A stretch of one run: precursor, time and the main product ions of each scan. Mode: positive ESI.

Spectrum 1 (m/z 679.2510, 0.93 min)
# M/Z	Int.
200.0918	5
223.0850	5
280.7424	7
337.1043	65
338.1118	19
339.1100	5
341.0216	5
365.1362	100
366.1407	26
367.1401	8

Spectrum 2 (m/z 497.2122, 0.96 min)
# M/Z	Int.
185.0799	12
251.0941	8
281.1044	11
287.1568	8
293.0716	9
315.0578	7
337.1044	100
338.1059	16
339.1113	23
365.1346	13

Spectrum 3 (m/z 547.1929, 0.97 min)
# M/Z	Int.
188.0712	13
233.0752	22
337.1039	100
337.1552	8
338.1056	23
339.1090	9
351.0682	6
403.0896	5
404.9315	5
487.1842	5

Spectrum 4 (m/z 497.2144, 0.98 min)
# M/Z	Int.
185.0818	13
195.0625	7
211.1129	7
227.0873	10
283.1524	8
292.7622	8
337.1044	100
338.1060	31
338.1644	7
365.1342	20

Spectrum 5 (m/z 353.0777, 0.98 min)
# M/Z	Int.
115.0735	57
151.0944	57
183.0920	54
185.0716	55
191.1566	50
271.1111	75
329.0515	51
351.2164	93
351.2880	49
353.0774	100

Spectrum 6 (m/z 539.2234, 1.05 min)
# M/Z	Int.
116.0714	9
181.0828	8
199.0611	8
226.1146	9
284.0192	9
332.1959	9
337.1036	100
338.1064	26
365.1270	12
369.1045	9

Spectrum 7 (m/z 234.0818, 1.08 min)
# M/Z	Int.
141.0533	34
163.0935	41
169.0233	38
174.0767	44
175.0773	36
176.0730	40
181.0854	34
205.0810	36
216.0542	48
234.0815	100

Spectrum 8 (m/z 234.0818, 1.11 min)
# M/Z	Int.
95.0512	67
105.0331	57
127.1117	100
136.9545	45
163.1139	50
164.9801	47
199.0910	60
200.1059	50
218.1250	50
227.9688	45

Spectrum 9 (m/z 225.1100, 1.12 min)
# M/Z	Int.
84.9563	58
90.0602	79
114.0905	58
149.1001	60
160.9942	58
180.0705	61
194.1724	80
209.0816	68
209.1449	61
225.1071	100

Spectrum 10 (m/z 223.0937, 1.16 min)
# M/Z	Int.
105.0698	82
109.0973	68
143.1054	66
163.0607	95
166.1030	86
179.1409	90
183.0962	81
198.9632	70
204.0819	88
206.0717	100

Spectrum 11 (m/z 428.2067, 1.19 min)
# M/Z	Int.
84.8758	26
114.0914	100
149.0585	28
164.0802	24
215.0535	25
223.0318	27
233.0876	43
300.0379	24
315.1075	26
323.1219	27

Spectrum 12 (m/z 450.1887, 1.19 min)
# M/Z	Int.
121.0605	29
171.0219	36
211.1304	30
225.1087	56
248.0921	35
271.0851	32
289.0397	29
303.0721	30
337.1040	100
406.2007	28

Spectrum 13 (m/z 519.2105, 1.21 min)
# M/Z	Int.
134.0437	25
146.0116	21
149.0586	17
188.0703	85
207.1106	28
308.1462	26
337.1059	100
372.2008	21
427.1197	18
481.1701	18

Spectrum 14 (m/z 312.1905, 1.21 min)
# M/Z	Int.
105.0357	15
106.0358	10
110.0688	10
114.0931	12
119.0588	11
141.0983	10
149.0593	100
157.1276	10
183.1008	15
230.9710	9

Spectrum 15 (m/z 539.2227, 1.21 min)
# M/Z	Int.
189.0736	13
223.0929	22
225.1106	25
225.1533	12
229.0205	13
337.1039	100
338.1059	13
365.1351	16
398.1125	13
459.1721	13

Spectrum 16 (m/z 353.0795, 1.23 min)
# M/Z	Int.
163.0682	60
178.0755	59
181.0535	59
183.0983	100
189.1091	59
211.0523	68
223.0851	73
242.1107	71
249.0603	61
351.2177	77

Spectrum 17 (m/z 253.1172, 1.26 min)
# M/Z	Int.
121.0364	24
126.0628	24
143.1411	27
161.1297	28
165.0619	25
207.0602	25
234.0992	33
235.1097	100
238.0728	35
253.1201	86

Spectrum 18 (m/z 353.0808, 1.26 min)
# M/Z	Int.
114.0934	89
117.1018	75
127.0423	78
158.0860	73
183.1035	94
202.0650	100
205.0941	88
221.1831	69
336.1716	83
351.1904	75

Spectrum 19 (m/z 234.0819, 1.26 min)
# M/Z	Int.
97.0735	40
101.0601	37
102.0878	53
123.0435	43
141.0889	38
146.0837	40
165.0236	50
194.9655	52
220.1260	48
234.0813	100

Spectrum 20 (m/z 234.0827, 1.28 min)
# M/Z	Int.
97.0637	61
111.0430	59
120.0434	61
149.0586	80
176.1022	58
196.0689	62
198.1173	100
199.1006	56
207.0373	71
219.1568	54

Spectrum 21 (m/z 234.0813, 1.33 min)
# M/Z	Int.
105.0392	39
105.0718	50
157.0779	39
199.0950	47
201.0914	60
206.0403	42
210.1552	53
214.7737	45
217.1896	42
234.0826	100

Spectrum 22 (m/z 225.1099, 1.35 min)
# M/Z	Int.
109.0661	66
109.1035	91
123.0788	100
139.0773	64
141.9947	67
149.0950	66
157.0828	63
173.1340	74
181.1204	77
215.0738	68

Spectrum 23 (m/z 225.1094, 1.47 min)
# M/Z	Int.
107.0884	31
111.0640	30
130.9138	41
141.0747	36
159.9710	33
194.0865	35
206.1007	30
209.0443	42
209.1104	31
225.1096	100

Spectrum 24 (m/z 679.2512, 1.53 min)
# M/Z	Int.
115.8512	4
243.0956	8
337.1039	49
338.1079	11
339.1136	4
365.1361	100
366.1403	19
367.1424	12
369.1109	4
411.0551	4

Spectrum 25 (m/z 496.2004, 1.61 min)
# M/Z	Int.
133.0558	7
167.0718	11
185.0832	9
188.9315	7
227.0841	6
337.1036	100
338.1095	23
383.1211	7
399.1640	7
434.1237	7

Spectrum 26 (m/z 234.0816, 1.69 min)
# M/Z	Int.
90.8941	37
168.8452	51
175.0513	41
182.1036	37
191.0029	48
212.1019	47
217.1047	45
219.1568	46
227.9749	49
234.0827	100

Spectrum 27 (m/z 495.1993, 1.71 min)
# M/Z	Int.
167.8908	8
185.0813	24
186.0861	10
238.0820	8
255.1200	10
267.1230	11
311.1116	14
337.1035	100
338.1048	20
477.2190	9

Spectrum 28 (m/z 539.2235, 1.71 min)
# M/Z	Int.
223.0998	14
225.1076	20
229.1679	10
253.0794	10
337.1042	100
338.1077	21
339.1065	9
365.1348	13
366.1321	15
380.0498	10

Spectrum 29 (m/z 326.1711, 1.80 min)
# M/Z	Int.
112.0838	20
152.1078	20
153.0580	22
181.0857	20
221.1655	21
235.1559	28
276.9123	22
295.1105	21
324.1197	21
326.1718	100

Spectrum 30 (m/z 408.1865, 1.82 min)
# M/Z	Int.
149.0562	49
167.0676	100
168.0699	58
177.1669	41
191.1825	55
211.0968	78
227.0942	77
229.1090	80
247.1755	44
303.0905	79

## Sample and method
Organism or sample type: Homo sapiens
Mass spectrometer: maXis
Preparation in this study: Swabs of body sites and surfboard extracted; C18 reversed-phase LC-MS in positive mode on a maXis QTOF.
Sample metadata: material: skin swab: Head; method: C18 reversed phase, positive mode, maXis
Dataset: Surferbiome Ireland
MassIVE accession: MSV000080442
